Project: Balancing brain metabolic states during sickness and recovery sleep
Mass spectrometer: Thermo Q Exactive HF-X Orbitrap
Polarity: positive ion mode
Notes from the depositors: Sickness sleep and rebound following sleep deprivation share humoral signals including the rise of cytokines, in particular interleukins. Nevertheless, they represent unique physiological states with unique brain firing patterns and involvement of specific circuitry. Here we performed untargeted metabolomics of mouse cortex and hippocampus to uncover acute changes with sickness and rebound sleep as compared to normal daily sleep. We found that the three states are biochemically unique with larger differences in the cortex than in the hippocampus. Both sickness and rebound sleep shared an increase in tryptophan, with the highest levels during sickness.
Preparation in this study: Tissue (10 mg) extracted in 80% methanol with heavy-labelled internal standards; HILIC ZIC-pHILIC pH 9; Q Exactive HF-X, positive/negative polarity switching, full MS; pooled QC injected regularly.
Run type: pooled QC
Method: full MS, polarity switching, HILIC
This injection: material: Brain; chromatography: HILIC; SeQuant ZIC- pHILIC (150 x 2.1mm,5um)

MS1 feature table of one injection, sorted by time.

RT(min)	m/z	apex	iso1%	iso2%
7.24	282.146	1.3e6	14	-
7.24	75.076	9.8e5	-	-
7.24	258.108	2.9e5	-	-
7.26	70.065	4.0e6	-	-
7.26	121.081	1.6e6	-	-
7.26	175.058	3.7e5	-	-
7.28	155.010	3.3e5	-	-
7.30	75.076	5.8e6	-	-
7.30	161.096	3.5e5	-	-
7.30	445.164	2.6e5	-	-
7.31	122.074	1.8e6	-	-
7.31	240.109	7.3e5	-	-
7.31	195.123	4.1e5	-	-
7.31	331.002	2.7e5	-	-
7.33	128.107	5.9e6	-	-
7.33	121.087	1.7e6	-	-
7.33	333.172	1.4e6	-	-
7.33	134.118	1.2e6	-	-
7.33	157.097	4.6e5	-	-
7.35	327.158	2.1e6	12	-
7.35	198.089	2.1e6	7	-
7.35	117.068	1.1e6	-	-
7.35	237.148	7.7e5	-	-
7.35	163.111	3.7e5	-	-
7.35	354.202	2.9e5	-	-
7.35	115.708	2.8e5	-	-
7.37	231.134	6.4e5	-	-
7.37	116.435	2.8e5	-	-
7.39	116.080	3.0e6	6	42
7.39	116.073	2.1e6	-	-
7.39	116.074	1.6e6	-	-
7.39	141.999	6.5e5	-	-
7.39	116.065	5.3e5	-	-
7.39	243.161	3.1e5	-	-
7.41	116.081	2.3e6	-	-
7.41	116.061	2.1e6	8	-
7.41	122.096	1.9e6	-	-
7.41	122.088	1.2e6	-	-
7.41	122.072	4.9e5	-	-
7.45	116.075	5.3e5	-	-
7.45	163.075	3.3e5	-	-
7.45	230.042	2.7e5	-	-
7.47	75.076	3.8e6	-	-
7.47	231.170	3.1e6	14	-
7.47	213.016	5.5e5	-	-
7.48	146.081	5.6e6	5	-
7.48	190.144	1.1e6	12	-
7.48	192.065	6.0e5	-	-
7.48	391.960	3.7e5	-	-
7.48	164.995	3.3e5	-	-
7.50	228.087	2.8e5	-	-
7.52	124.087	5.2e6	-	-
7.52	163.116	3.0e6	-	-
7.52	147.076	4.4e5	-	-
7.54	204.098	2.6e5	-	-
7.56	199.037	2.0e6	4	-
7.58	247.165	3.6e6	-	-
7.58	162.128	1.2e6	-	-
7.58	786.164	4.1e5	38	-
7.58	195.123	3.1e5	-	-
7.60	203.053	1.4e6	-	-
7.60	162.107	1.2e6	21	-
7.60	180.087	5.8e5	-	-
7.60	198.097	5.6e5	-	-
7.60	313.983	2.7e5	-	-
7.62	122.081	4.1e6	-	-
7.62	189.123	3.3e6	6	-
7.62	162.095	1.7e6	-	-
7.63	143.082	1.2e6	-	-
7.63	315.158	9.5e5	-	-
7.63	162.077	5.4e5	-	-
7.63	306.081	5.1e5	-	-
7.63	158.092	3.9e5	-	-
7.63	248.169	3.7e5	-	-
7.63	133.061	3.5e5	-	-
7.63	190.082	3.5e5	-	-
7.63	84.081	3.3e5	-	-
7.63	180.159	3.2e5	-	-
7.65	167.061	4.0e6	-	-
7.65	162.108	3.7e6	7	-
7.65	135.102	3.3e6	-	-
7.65	125.071	3.2e6	-	-
7.65	224.128	3.0e6	-	-
7.65	144.982	2.0e6	-	-
7.65	86.060	1.6e6	-	-
7.65	164.119	1.4e6	-	-
7.65	162.124	6.9e5	-	-
7.65	162.714	5.7e5	-	-
7.65	247.129	5.2e5	-	-
7.65	463.146	4.7e5	-	-
7.65	418.156	2.7e5	-	-
7.67	162.095	4.2e6	8	-
7.67	102.091	2.0e6	-	-
7.67	162.100	1.0e6	-	-
7.67	212.069	9.6e5	-	-
7.67	162.125	7.8e5	-	-
7.67	85.028	4.0e5	-	-
7.69	149.023	6.3e6	-	-
7.69	120.072	4.1e5	-	-
7.69	195.122	3.0e5	-	-
7.69	251.128	2.8e5	-	-
7.71	124.087	4.7e6	-	-
7.71	98.984	1.7e6	-	-
7.71	212.120	1.2e6	-	-
7.71	430.138	8.5e5	-	-
7.71	161.514	5.9e5	-	-
7.71	121.065	5.3e5	-	-
7.71	140.011	5.0e5	-	-
7.71	137.060	3.4e5	-	-
7.71	350.121	3.2e5	-	-
7.71	104.079	2.9e5	-	-
7.73	130.068	4.8e6	-	-
7.73	91.054	2.2e6	9	-
7.73	163.110	1.9e6	-	-
7.73	103.039	1.5e6	-	-
7.73	269.039	1.2e6	-	-
7.73	93.061	1.2e6	-	-
7.73	212.090	1.1e6	-	-
7.73	275.135	1.0e6	-	-
7.73	95.049	8.6e5	-	-
7.73	393.168	6.6e5	-	-
7.73	276.196	5.8e5	-	-
7.73	225.131	4.5e5	-	-
7.73	285.013	3.6e5	-	-
7.75	144.066	5.0e6	7	-
7.75	191.105	4.7e6	-	-
7.75	123.044	4.7e6	11	-
7.75	125.051	4.6e6	-	-
7.75	121.056	2.1e6	-	-
7.75	156.074	2.0e6	-	-
7.75	149.051	1.8e6	8	-
7.75	98.078	1.7e6	-	-
7.75	438.158	1.1e6	-	-
7.75	428.131	9.2e5	-	-
7.75	115.087	7.6e5	-	-
7.75	84.044	7.4e5	-	-
7.75	375.189	6.9e5	-	-
7.75	173.021	5.8e5	-	-
7.75	168.069	5.8e5	-	-
7.75	403.196	5.5e5	-	-
7.75	373.182	4.5e5	-	-
7.75	219.134	4.2e5	-	-
7.75	172.097	3.8e5	-	-
7.75	429.088	3.8e5	-	-
7.75	85.028	3.3e5	-	-
7.75	447.116	2.7e5	-	-
7.75	210.080	2.6e5	-	-
7.77	119.049	2.2e6	-	-
7.77	127.076	2.2e6	-	-
7.77	147.044	1.8e6	17	-
7.77	172.170	1.6e6	16	-
7.77	97.056	7.8e5	-	-
7.77	118.065	7.1e5	-	-
7.77	395.175	5.7e5	-	-
7.77	194.113	4.5e5	-	-
7.77	104.107	4.2e5	-	-
7.77	162.149	3.7e5	-	-
7.77	183.078	3.6e5	-	-
7.77	233.135	3.4e5	-	-
7.77	104.062	3.2e5	-	-
7.77	129.064	3.0e5	-	-
7.77	162.089	3.0e5	-	-
7.77	369.213	2.7e5	-	-
7.78	276.144	2.8e6	11	-
7.78	173.081	1.0e6	-	-
7.78	101.069	9.1e5	-	-
7.78	150.027	7.8e5	-	-
7.78	182.084	6.9e5	-	-
7.78	192.112	6.7e5	-	-
7.78	192.086	6.2e5	-	-
7.78	144.096	6.2e5	-	-
7.78	279.118	4.1e5	-	-
7.78	119.086	3.5e5	-	-
7.78	365.161	2.9e5	-	-
7.78	97.065	2.7e5	-	-
7.80	284.294	8.0e5	-	-
7.80	87.044	3.4e5	-	-
7.80	211.097	2.6e5	-	-
7.82	157.122	4.0e5	-	-
7.84	166.053	2.2e6	-	-
7.84	344.091	3.7e5	-	-
7.86	172.067	4.8e6	-	-
7.86	170.092	2.2e6	-	-
7.86	176.971	1.7e6	-	-
7.86	148.097	8.5e5	-	-
7.86	134.118	6.9e5	-	-
7.86	144.102	5.2e5	-	-
7.86	154.043	2.6e5	-	-
7.88	124.087	6.0e6	-	-
7.88	204.123	3.8e6	-	-
7.88	135.102	3.3e6	-	-
7.88	101.071	2.8e6	-	-
7.88	202.180	2.1e6	-	-
7.88	112.087	1.9e6	-	-
7.88	102.066	1.1e6	-	-
7.88	124.100	1.1e6	-	-
7.88	70.065	7.7e5	-	-
7.88	139.119	6.1e5	-	-
7.88	137.046	5.6e5	-	-
7.88	89.071	4.8e5	-	-
7.88	156.077	4.8e5	-	-
7.88	72.081	4.0e5	-	-
7.88	99.055	3.5e5	-	-
7.88	166.107	3.1e5	-	-
7.88	209.104	2.7e5	-	-
7.90	192.050	3.2e6	-	-
7.92	234.077	3.0e6	7	-
7.92	205.068	1.9e6	10	-
7.92	262.128	5.5e5	20	-
7.92	391.960	3.5e5	-	-
7.94	217.155	7.5e5	-	-
7.95	130.159	2.5e6	8	-
7.95	250.051	8.0e5	-	-
7.95	246.145	6.9e5	-	-
7.97	205.068	3.1e6	6	-
7.97	170.092	3.0e6	-	-
7.97	183.086	2.3e6	-	-
7.97	90.091	1.1e6	-	-
7.97	150.078	4.7e5	-	-
7.97	283.123	4.0e5	-	-
7.99	116.071	6.2e6	-	-
7.99	122.084	4.1e6	-	-
7.99	112.087	1.1e6	-	-
7.99	204.123	1.1e6	-	-
7.99	200.113	5.4e5	-	-
7.99	124.100	5.4e5	-	-
7.99	102.066	4.9e5	-	-
7.99	129.055	4.8e5	-	-
7.99	111.044	4.4e5	-	-
7.99	147.065	2.8e5	-	-
7.99	165.076	2.7e5	-	-
8.01	378.150	3.7e5	-	-
8.01	70.065	3.5e5	-	-
8.01	277.089	2.9e5	-	-
8.03	282.119	4.3e6	-	-
8.05	170.092	3.9e6	-	-
8.05	248.113	9.8e5	10	-
8.05	350.101	7.1e5	-	-
8.05	220.191	6.7e5	14	-
8.05	219.098	2.7e5	-	-
8.07	180.087	9.4e5	-	-
8.07	543.183	7.1e5	21	-
8.07	250.092	3.1e5	-	-
8.07	272.134	2.9e5	-	-
8.09	135.102	3.0e6	-	-
8.09	144.982	2.0e6	-	-
8.09	121.028	1.1e6	-	-
8.09	332.076	3.2e5	-	-
8.11	124.087	4.9e6	-	-
8.11	413.176	2.4e6	18	-
8.11	423.182	1.1e6	17	-
8.11	641.201	8.4e5	30	-
8.11	256.081	8.0e5	-	-
8.11	197.045	5.3e5	-	-
8.11	214.071	3.8e5	-	-
8.11	196.061	3.0e5	-	-
8.11	232.081	2.9e5	-	-
8.12	170.092	4.2e6	-	-
8.12	125.071	2.9e6	-	-
8.12	322.106	2.0e6	14	-
8.12	348.069	1.3e6	15	-
8.12	314.084	9.5e5	14	-
8.12	212.120	9.1e5	-	-
8.12	112.076	4.2e5	-	-
8.12	106.086	3.3e5	-	-
8.14	349.117	5.7e6	15	4
8.14	146.980	9.2e5	-	-
8.14	132.066	4.3e5	-	-
8.14	195.123	3.7e5	-	-
8.14	261.119	3.6e5	-	-
8.14	395.166	3.3e5	-	-
8.14	151.039	2.8e5	-	-
8.14	212.110	2.8e5	-	-
8.14	203.139	2.7e5	-	-
8.16	132.102	2.6e6	-	-
8.16	148.060	4.9e5	-	-
8.16	212.068	4.3e5	-	-
8.18	192.050	4.4e6	-	-
8.18	176.128	3.2e5	-	-
8.18	171.096	2.9e5	-	-
8.20	203.053	3.3e5	-	-
8.22	176.092	1.2e6	-	-
8.24	128.107	4.6e6	-	-
8.24	385.128	3.0e6	13	-
8.24	362.101	3.6e5	-	-
8.24	265.072	2.8e5	-	-
8.26	132.102	3.8e6	6	-
8.26	122.084	4.0e5	-	-
8.26	146.045	3.0e5	-	-
8.27	135.102	3.1e6	-	-
8.27	134.081	1.5e6	-	-
8.27	174.040	1.3e6	-	-
8.27	193.998	8.5e5	-	-
8.27	90.055	5.9e5	-	-
8.27	203.055	4.4e5	-	-
8.27	240.108	3.0e5	-	-
8.27	279.047	2.6e5	-	-
8.29	192.050	5.5e6	6	-
8.29	263.074	2.7e6	12	-
8.29	176.971	2.6e6	-	-
8.29	308.091	2.3e6	-	-
8.29	210.061	2.2e6	-	-
8.29	86.060	1.8e6	-	-
8.29	187.060	9.4e5	-	-
8.29	223.081	7.0e5	-	-
8.29	215.164	5.8e5	-	-
8.29	169.050	5.4e5	-	-
8.29	104.062	2.9e5	-	-
8.29	384.150	2.8e5	-	-
8.29	464.143	2.8e5	-	-
8.29	302.995	2.6e5	-	-
8.31	290.134	1.9e6	12	-
8.31	364.117	1.5e6	-	-
8.31	194.066	9.4e5	-	-
8.31	97.028	6.9e5	-	-
8.31	298.039	6.5e5	-	-
8.31	168.077	6.4e5	-	-
8.31	198.953	6.1e5	-	-
8.31	199.021	4.4e5	-	-
8.31	263.002	4.3e5	-	-
8.31	233.150	4.1e5	-	-
8.33	118.123	2.6e6	-	-
8.33	622.787	2.9e5	-	-
8.35	265.085	2.7e6	8	-
8.35	360.150	1.1e6	19	-
8.35	574.094	8.1e5	-	-
8.35	480.115	5.8e5	-	-
8.35	383.039	3.9e5	-	-
8.35	309.094	3.0e5	-	-
8.37	107.065	4.5e6	-	-
8.37	78.067	2.0e6	-	-
8.37	212.089	1.1e6	-	-
8.37	212.121	1.1e6	-	-
8.37	199.169	6.9e5	-	-
8.37	84.044	6.9e5	-	-
8.37	95.013	6.8e5	-	-
8.37	361.057	6.5e5	-	-
8.37	304.083	4.6e5	-	-
8.37	389.104	3.1e5	-	-
8.37	365.160	2.9e5	-	-
8.39	177.039	6.0e6	6	-
8.39	124.073	2.0e6	-	-
8.39	148.004	1.7e6	-	-
8.39	296.097	1.3e6	13	-
8.39	124.079	4.5e5	-	-
8.39	129.018	3.9e5	-	-
8.39	85.028	3.5e5	-	-
8.39	346.106	3.3e5	-	-
8.39	166.086	2.9e5	-	-
8.39	301.986	2.9e5	-	-
8.41	128.107	4.1e6	-	-
8.41	245.080	1.6e6	9	-
8.41	212.101	1.5e6	-	-
8.41	495.109	7.7e5	-	-
8.41	276.192	6.5e5	-	-
8.41	203.139	5.1e5	-	-
8.41	398.033	4.5e5	-	-
8.41	250.091	4.4e5	-	-
8.41	301.108	4.2e5	-	-
8.41	127.080	3.1e5	-	-
8.42	107.065	4.8e6	-	-
8.42	241.129	3.4e6	9	-
8.42	194.066	1.2e6	-	-
8.42	773.076	8.7e5	-	-
8.42	523.047	7.4e5	-	-
8.42	247.129	4.6e5	-	-
8.42	141.018	4.6e5	-	-
8.42	620.124	4.1e5	-	-
8.42	176.055	3.1e5	-	-
8.44	198.097	1.4e6	-	-
8.44	171.138	3.8e5	-	-
8.46	170.058	4.7e6	-	-
8.46	212.090	1.3e6	-	-
8.46	205.118	3.8e5	-	-
8.46	174.076	3.5e5	-	-
8.46	214.102	3.2e5	-	-
8.46	114.055	2.6e5	-	-
8.48	191.103	6.3e6	8	-
8.48	98.984	1.7e6	-	-
8.48	442.128	1.4e6	-	-
8.48	753.090	5.7e5	-	-
8.48	203.055	4.9e5	-	-
8.48	689.089	4.1e5	-	-
8.48	141.091	3.9e5	-	-
8.50	108.011	3.1e6	-	-
8.50	86.096	6.0e5	-	-
8.50	751.596	5.0e5	-	-
8.52	126.010	5.6e6	-	-
8.52	751.094	2.9e6	-	-
8.52	258.137	1.4e6	-	-
8.52	126.014	1.1e6	-	-
8.52	126.029	1.0e6	-	-
8.52	813.602	9.9e5	82	-
8.52	125.996	9.7e5	-	-
8.52	877.108	9.3e5	64	-
8.52	144.052	7.5e5	-	-
8.54	108.011	4.3e6	-	-
8.54	258.125	3.0e6	-	-
8.54	258.093	2.7e6	-	-
8.54	174.087	2.2e6	-	-
